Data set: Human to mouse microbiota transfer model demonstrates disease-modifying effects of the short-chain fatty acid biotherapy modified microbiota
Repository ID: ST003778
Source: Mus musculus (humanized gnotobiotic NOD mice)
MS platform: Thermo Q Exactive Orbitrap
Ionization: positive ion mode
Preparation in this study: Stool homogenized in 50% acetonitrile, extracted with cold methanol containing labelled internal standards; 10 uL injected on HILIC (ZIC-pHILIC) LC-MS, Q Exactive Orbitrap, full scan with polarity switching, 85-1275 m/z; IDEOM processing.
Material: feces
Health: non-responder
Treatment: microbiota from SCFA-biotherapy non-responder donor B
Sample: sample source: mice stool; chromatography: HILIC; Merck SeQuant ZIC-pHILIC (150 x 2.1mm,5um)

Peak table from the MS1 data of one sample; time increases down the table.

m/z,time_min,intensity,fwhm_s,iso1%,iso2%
335.161,20.02,1.1e6,43,-,-
326.208,20.03,1.0e6,27,-,-
267.135,20.06,1.8e6,26,-,-
147.113,20.06,1.6e6,26,-,-
454.220,20.06,1.2e6,21,25,-
329.171,20.08,1.8e6,55,-,-
206.139,20.08,1.7e6,23,-,-
455.350,20.08,1.1e6,176,-,-
207.113,20.13,2.2e6,29,-,-
256.166,20.13,1.8e6,28,-,-
393.225,20.13,1.7e6,42,-,-
370.234,20.14,3.4e6,20,-,-
197.129,20.16,4.8e6,69,-,-
137.610,20.16,4.7e6,15,-,-
179.093,20.16,3.1e6,16,-,-
167.118,20.16,1.8e6,63,-,-
353.154,20.16,1.8e6,42,-,-
348.192,20.16,1.7e6,26,-,-
274.213,20.17,2.0e6,16,17,-
303.168,20.20,1.7e6,14,-,-
246.135,20.20,1.7e6,22,-,-
311.174,20.20,1.5e6,30,-,-
258.134,20.22,1.2e6,21,-,-
537.245,20.22,1.0e6,19,-,-
380.182,20.24,4.3e6,22,-,-
449.240,20.24,1.7e6,20,-,-
471.220,20.27,4.0e6,23,-,-
465.272,20.28,4.3e6,13,28,-
331.148,20.28,3.1e6,46,-,-
299.143,20.28,1.5e6,20,-,-
263.161,20.28,1.3e6,17,-,-
392.218,20.28,1.2e6,18,-,-
337.176,20.28,1.2e6,23,-,-
282.182,20.30,3.4e6,29,-,-
374.204,20.30,2.1e6,19,-,-
228.134,20.30,1.8e6,23,-,-
137.108,20.30,1.7e6,31,-,-
264.171,20.30,1.5e6,38,-,-
254.648,20.30,1.4e6,19,-,-
286.177,20.30,1.4e6,21,-,-
425.214,20.31,1.5e6,39,-,-
336.192,20.31,1.5e6,34,-,-
472.224,20.31,1.1e6,20,-,-
373.174,20.36,1.8e6,31,-,-
367.186,20.36,1.8e6,18,-,-
399.197,20.36,1.5e6,15,-,-
292.151,20.38,1.8e6,16,36,-
346.209,20.38,1.7e6,14,-,-
280.166,20.39,2.2e6,14,-,-
394.198,20.39,1.6e6,27,-,-
155.118,20.39,1.2e6,20,-,-
272.197,20.39,1.2e6,94,-,-
391.235,20.41,2.4e6,18,-,-
291.156,20.41,2.2e6,32,-,-
418.219,20.41,1.6e6,13,38,-
151.643,20.41,1.6e6,15,-,-
225.124,20.41,1.5e6,42,-,-
351.251,20.41,1.4e6,100,-,-
324.166,20.41,1.4e6,23,-,-
322.176,20.42,2.0e6,38,-,-
424.208,20.42,1.1e6,23,-,-
395.201,20.44,1.9e6,38,-,-
445.242,20.45,2.1e6,10,-,-
322.679,20.45,1.9e6,12,-,-
242.150,20.45,1.2e6,11,-,-
302.244,20.47,3.9e6,14,18,-
312.192,20.47,2.7e6,21,21,-
151.636,20.49,2.3e6,12,-,-
301.176,20.49,1.3e6,25,-,-
268.166,20.50,5.3e6,33,16,-
305.150,20.50,2.6e6,34,-,-
333.178,20.50,1.5e6,27,-,-
356.182,20.52,4.0e6,17,-,-
151.650,20.52,2.3e6,7,-,-
340.188,20.53,2.0e6,25,-,-
151.647,20.53,1.6e6,9,-,-
179.118,20.53,1.6e6,101,-,-
163.108,20.53,1.4e6,19,-,-
217.155,20.53,1.3e6,12,-,-
224.129,20.55,2.4e6,89,-,-
402.236,20.55,1.6e6,18,-,-
398.228,20.55,1.5e6,14,-,-
366.202,20.55,1.3e6,27,-,-
276.171,20.55,1.1e6,31,-,-
342.202,20.56,4.5e6,28,19,-
357.250,20.56,2.6e6,16,25,-
327.191,20.56,2.5e6,15,-,-
359.163,20.56,2.4e6,19,-,-
383.229,20.56,1.9e6,12,-,-
325.176,20.56,1.4e6,27,-,-
149.108,20.56,1.2e6,41,-,-
295.166,20.56,1.1e6,35,-,-
437.204,20.58,1.8e6,12,-,-
201.124,20.58,1.8e6,28,-,-
421.245,20.58,1.2e6,13,-,-
384.213,20.59,2.9e6,27,-,-
293.161,20.59,2.1e6,16,-,-
296.161,20.59,1.4e6,16,-,-
276.728,20.59,1.2e6,9,-,-
283.166,20.61,2.6e6,35,-,-
179.129,20.61,2.0e6,13,-,-
104.119,20.61,1.2e6,18,-,-
451.256,20.63,1.2e6,13,-,-
315.155,20.64,5.3e6,32,-,-
153.103,20.64,3.9e6,26,-,-
302.172,20.66,2.6e6,19,-,-
377.219,20.67,2.2e6,12,26,-
407.229,20.67,2.0e6,16,35,-
195.150,20.67,1.3e6,30,-,-
341.219,20.69,4.0e6,12,15,-
251.139,20.69,2.7e6,18,-,-
345.166,20.71,3.9e6,24,19,-
372.213,20.71,3.2e6,30,-,-
367.234,20.71,3.1e6,15,21,-
371.182,20.71,2.6e6,48,-,-
243.171,20.71,1.3e6,33,-,-
232.097,20.71,1.2e6,56,-,-
104.095,20.71,1.1e6,14,-,-
331.166,20.72,5.6e6,24,-,-
298.175,20.72,4.0e6,38,23,-
364.187,20.72,2.0e6,26,32,-
281.150,20.72,1.8e6,21,-,-
104.115,20.72,1.1e6,9,-,-
324.192,20.75,1.6e6,37,23,-
258.156,20.77,2.3e6,26,-,-
355.187,20.77,1.6e6,34,-,-
326.171,20.77,1.6e6,20,-,-
176.148,20.77,1.3e6,14,-,-
401.251,20.79,2.0e6,10,-,-
332.170,20.79,1.4e6,23,-,-
417.209,20.79,1.1e6,8,-,-
249.145,20.80,1.5e6,17,-,-
200.140,20.82,4.0e6,20,-,-
370.198,20.82,2.0e6,25,-,-
411.236,20.82,1.6e6,13,33,-
250.156,20.83,2.2e6,17,-,-
100.076,20.83,1.2e6,29,-,-
357.225,20.85,4.8e6,11,16,-
116.107,20.85,3.0e6,19,-,-
316.161,20.85,2.9e6,24,-,-
287.670,20.86,3.1e6,15,-,-
381.166,20.88,1.1e6,30,-,-
347.182,20.90,5.3e6,18,-,-
123.092,20.90,4.4e6,47,-,-
354.203,20.90,4.2e6,29,18,-
270.193,20.90,2.5e6,49,-,-
413.252,20.90,1.7e6,14,-,-
401.242,20.90,1.7e6,11,-,-
431.261,20.90,1.2e6,8,-,-
298.189,20.91,3.0e6,13,21,-
270.144,20.91,2.9e6,18,-,-
402.222,20.93,1.2e6,9,-,-
205.155,20.94,2.1e6,14,-,-
117.102,20.94,1.6e6,19,-,-
280.166,20.96,2.3e6,20,-,-
165.103,20.96,1.8e6,45,-,-
254.150,20.96,1.0e6,24,-,-
266.124,20.97,5.1e6,41,-,-
362.204,20.97,4.7e6,12,17,-
266.150,20.97,2.3e6,12,-,-
464.236,20.97,1.7e6,14,35,-
431.253,20.97,1.1e6,8,-,-
323.160,20.99,3.4e6,17,-,-
352.187,20.99,2.6e6,25,-,-
399.175,20.99,2.2e6,42,-,-
527.273,20.99,1.1e6,14,-,-
341.171,21.01,5.1e6,16,-,-
137.610,21.01,4.6e6,12,-,-
274.213,21.01,2.8e6,14,17,-
444.235,21.01,2.2e6,10,-,-
156.150,21.01,1.5e6,51,-,-
471.220,21.02,3.1e6,16,-,-
284.160,21.02,1.9e6,22,-,-
224.140,21.04,4.5e6,13,12,-
258.144,21.04,1.3e6,22,-,-
125.038,21.04,1.2e6,341,-,-
442.219,21.04,1.1e6,13,-,-
416.205,21.05,5.0e6,28,-,-
373.197,21.05,2.9e6,13,-,-
429.247,21.05,2.6e6,17,26,-
262.156,21.05,2.3e6,23,-,-
290.208,21.05,1.1e6,25,-,-
435.199,21.07,1.4e6,18,-,-
455.243,21.07,1.1e6,10,43,-
398.192,21.08,3.9e6,30,-,-
266.179,21.08,1.3e6,11,39,-
384.225,21.10,4.3e6,22,-,-
218.139,21.10,1.1e6,46,-,-
209.129,21.12,5.0e6,17,14,-
297.145,21.12,2.8e6,30,-,-
325.188,21.12,2.0e6,17,-,-
130.087,21.12,1.6e6,43,-,-
166.108,21.12,1.2e6,26,-,-
265.119,21.12,1.1e6,23,-,-
147.113,21.13,1.7e6,18,-,-
409.164,21.13,1.7e6,14,26,-
286.662,21.13,1.3e6,17,-,-
303.168,21.15,2.1e6,8,-,-
340.188,21.16,4.0e6,14,-,-
215.129,21.16,1.9e6,16,-,-
375.196,21.16,1.2e6,15,-,-
317.098,21.18,2.4e6,17,16,-
244.166,21.18,1.5e6,15,-,-
213.145,21.18,1.4e6,18,-,-
374.193,21.21,5.6e6,13,-,-
377.192,21.21,1.7e6,18,-,-
239.120,21.21,1.5e6,15,-,-
97.991,21.22,5.5e6,164,-,-
273.157,21.22,1.6e6,19,-,-
383.194,21.24,3.0e6,19,-,-
327.155,21.24,2.6e6,32,-,-
386.192,21.24,1.9e6,20,26,-
429.187,21.24,1.3e6,24,-,-
425.192,21.26,5.5e6,24,26,-
359.182,21.26,3.9e6,44,-,-
437.225,21.26,2.1e6,20,21,-
368.182,21.26,1.8e6,17,37,-
92.071,21.26,1.8e6,20,-,-
275.151,21.26,1.4e6,19,-,-
256.139,21.26,1.3e6,24,-,-
136.097,21.26,1.2e6,19,-,-
347.194,21.27,2.5e6,22,-,-
279.155,21.27,1.7e6,24,-,-
387.176,21.27,1.6e6,24,-,-
208.119,21.27,1.4e6,28,-,-
375.175,21.29,2.6e6,36,21,-
404.203,21.29,2.3e6,11,17,-
163.108,21.29,2.2e6,14,-,-
252.135,21.29,1.9e6,14,-,-
465.209,21.29,1.6e6,22,-,-
358.164,21.29,1.4e6,9,-,-
230.150,21.29,1.1e6,20,-,-
480.231,21.32,1.2e6,13,-,-
495.219,21.32,1.0e6,18,-,-
416.155,21.33,3.0e6,17,-,-
296.161,21.33,2.1e6,18,20,-
442.199,21.37,2.6e6,13,-,-
260.197,21.38,3.0e6,14,-,-
341.135,21.38,1.1e6,13,-,-
327.203,21.41,2.1e6,20,-,-
407.203,21.41,1.8e6,12,22,-
359.162,21.41,1.7e6,16,-,-
141.114,21.41,1.7e6,83,-,-
115.087,21.41,1.7e6,11,-,-
331.150,21.43,4.4e6,20,-,-
139.018,21.43,4.1e6,493,-,-
357.166,21.43,2.0e6,22,-,-
405.187,21.43,1.7e6,36,-,-
290.157,21.43,1.1e6,13,-,-
146.166,21.44,4.5e6,169,-,-
437.140,21.44,3.0e6,19,-,-
415.172,21.44,2.6e6,24,-,-
132.102,21.44,1.3e6,20,-,-
467.151,21.44,1.2e6,14,-,-
236.176,21.46,2.9e6,24,15,-
389.193,21.46,2.9e6,17,-,-
195.114,21.49,2.1e6,39,-,-
177.124,21.49,1.6e6,10,-,-
302.144,21.51,2.2e6,25,-,-
259.141,21.51,2.1e6,19,-,-
286.140,21.52,1.6e6,16,-,-
182.103,21.55,4.9e6,43,-,-
329.152,21.55,4.3e6,14,33,-
276.156,21.55,3.8e6,51,15,-
448.209,21.55,2.4e6,43,40,-
318.178,21.55,2.0e6,17,-,-
408.132,21.55,2.0e6,14,-,-
419.215,21.55,1.8e6,15,-,-
390.189,21.55,1.8e6,15,-,-
363.153,21.55,1.5e6,19,-,-
226.128,21.55,1.4e6,18,-,-
242.162,21.55,1.1e6,15,-,-
197.129,21.57,5.1e6,30,15,-
238.136,21.57,3.2e6,14,31,-
311.142,21.57,1.9e6,14,25,-
141.051,21.57,1.4e6,402,-,-
122.081,21.57,1.1e6,26,-,-
315.154,21.59,4.6e6,15,25,-
406.133,21.59,2.0e6,14,-,-
164.129,21.60,2.9e6,20,16,-
328.155,21.60,1.0e6,14,-,-
303.119,21.62,2.0e6,16,-,-
343.199,21.63,3.8e6,16,17,-
279.145,21.63,3.1e6,17,-,-
260.150,21.63,3.1e6,39,16,-
481.204,21.63,1.9e6,18,-,-
423.198,21.65,2.8e6,13,-,-
393.188,21.65,2.5e6,17,-,-
252.135,21.65,2.0e6,14,-,-
186.124,21.65,1.7e6,14,-,-
167.118,21.65,1.4e6,17,-,-
421.182,21.65,1.2e6,33,-,-
181.091,21.65,1.1e6,36,-,-
325.140,21.66,1.1e6,32,-,-
130.087,21.68,2.6e6,15,-,-
211.145,21.68,1.9e6,16,14,-
354.182,21.70,1.9e6,54,-,-
144.066,21.71,1.1e6,24,-,-
256.128,21.74,4.4e6,15,12,-
181.134,21.74,3.8e6,23,12,-
152.092,21.74,2.5e6,20,-,-
254.150,21.74,1.4e6,14,-,-
332.171,21.74,1.2e6,40,-,-
126.055,21.74,1.1e6,38,-,-
144.102,21.74,1.1e6,14,-,-
270.134,21.76,1.3e6,25,-,-
164.067,21.77,1.2e6,170,-,-
117.102,21.79,1.9e6,20,-,-
97.991,21.85,4.5e6,5,-,-
216.135,21.85,1.3e6,18,-,-
194.103,21.87,2.1e6,29,-,-
318.155,21.89,1.3e6,47,-,-
214.108,21.90,1.4e6,20,-,-
453.135,21.93,2.0e6,21,26,-
319.111,21.95,1.8e6,15,-,-
333.092,21.95,1.4e6,20,-,-
319.212,21.97,1.4e6,11,-,-
189.135,21.98,3.5e6,20,-,-
135.092,21.98,1.2e6,48,-,-
323.145,21.98,1.0e6,13,-,-
327.136,22.00,1.7e6,15,24,-
345.147,22.01,3.0e6,19,-,-
422.128,22.01,2.1e6,18,-,-
97.991,22.03,4.8e6,11,-,-
424.127,22.03,2.0e6,19,-,-
319.089,22.05,1.3e6,7,-,-
216.124,22.05,1.2e6,52,-,-
319.200,22.05,1.2e6,22,-,-
439.193,22.09,3.6e6,16,-,-
303.082,22.09,2.1e6,17,18,-
225.105,22.09,1.5e6,16,-,-
271.129,22.09,1.5e6,34,-,-
337.173,22.14,1.5e6,18,17,-
247.130,22.16,2.1e6,27,-,-
275.172,22.17,3.1e6,14,12,-
129.103,22.19,1.4e6,28,-,-
358.201,22.20,1.6e6,12,14,-
169.097,22.22,2.1e6,32,13,-
155.127,22.22,2.0e6,14,-,-
191.103,22.22,1.4e6,15,-,-
97.992,22.24,4.2e6,6,-,-
97.992,22.32,4.4e6,41,-,-
304.151,22.32,1.7e6,68,-,-
201.124,22.32,1.3e6,35,-,-
241.119,22.36,1.3e6,27,-,-
348.166,22.52,1.1e6,45,-,-
103.087,22.56,1.4e6,25,-,-
264.145,22.73,1.0e6,45,-,-
292.151,22.93,4.0e6,60,12,-
215.103,22.93,1.8e6,21,10,-
165.103,22.94,2.3e6,43,14,-
235.108,22.96,2.1e6,50,-,-
97.992,23.12,4.5e6,11,-,-
256.177,23.20,1.9e6,78,12,-
175.144,23.39,1.2e6,21,-,-
146.129,23.41,1.1e6,56,11,-
219.109,23.43,1.9e6,19,6,-
175.132,23.43,1.2e6,10,-,-
386.207,23.46,2.2e6,18,-,-
175.107,23.46,1.9e6,18,-,-
116.071,23.46,1.1e6,31,-,-
176.116,23.49,2.5e6,23,-,-
158.093,23.49,1.0e6,18,-,-
232.130,23.50,1.1e6,69,-,-
288.094,23.52,2.4e6,257,-,-
97.992,23.63,4.8e6,70,-,-
214.622,23.65,1.8e6,27,22,-
98.060,23.91,1.8e6,32,-,-
123.056,23.94,2.5e6,58,8,-
255.098,23.97,5.5e6,48,-,-
258.157,24.15,1.7e6,48,14,-
218.114,24.23,4.2e6,73,9,-
310.161,24.23,1.2e6,45,14,-
215.094,24.23,1.0e6,92,-,-
228.146,24.70,2.6e6,68,-,-
202.119,24.70,1.4e6,75,8,-
161.092,25.36,1.2e6,30,-,-
212.087,25.60,1.0e6,7,-,-
244.141,25.70,2.7e6,72,-,-
137.071,25.81,1.4e6,53,-,-
97.992,26.31,4.6e6,167,-,-
214.130,26.99,2.4e6,38,-,-
234.078,27.07,4.0e6,106,8,-
317.173,27.08,3.2e6,7,18,-
183.066,27.10,2.4e6,9,10,-
102.092,27.10,1.5e6,17,7,-
312.217,27.10,1.5e6,9,21,-
294.207,27.10,1.5e6,10,26,-
104.071,27.10,1.2e6,19,7,-
203.107,27.10,1.1e6,9,16,-
165.055,27.12,2.9e6,9,9,-
161.097,27.12,2.3e6,10,14,-
196.955,27.12,1.8e6,8,-,-
221.118,27.12,1.6e6,9,14,-
277.180,27.12,1.4e6,9,21,-
309.166,27.12,1.0e6,11,-,-
296.223,27.13,1.4e6,9,17,-
274.932,27.15,1.2e6,8,-,-
171.113,27.18,3.0e6,197,-,-
349.265,27.27,1.3e6,26,46,-
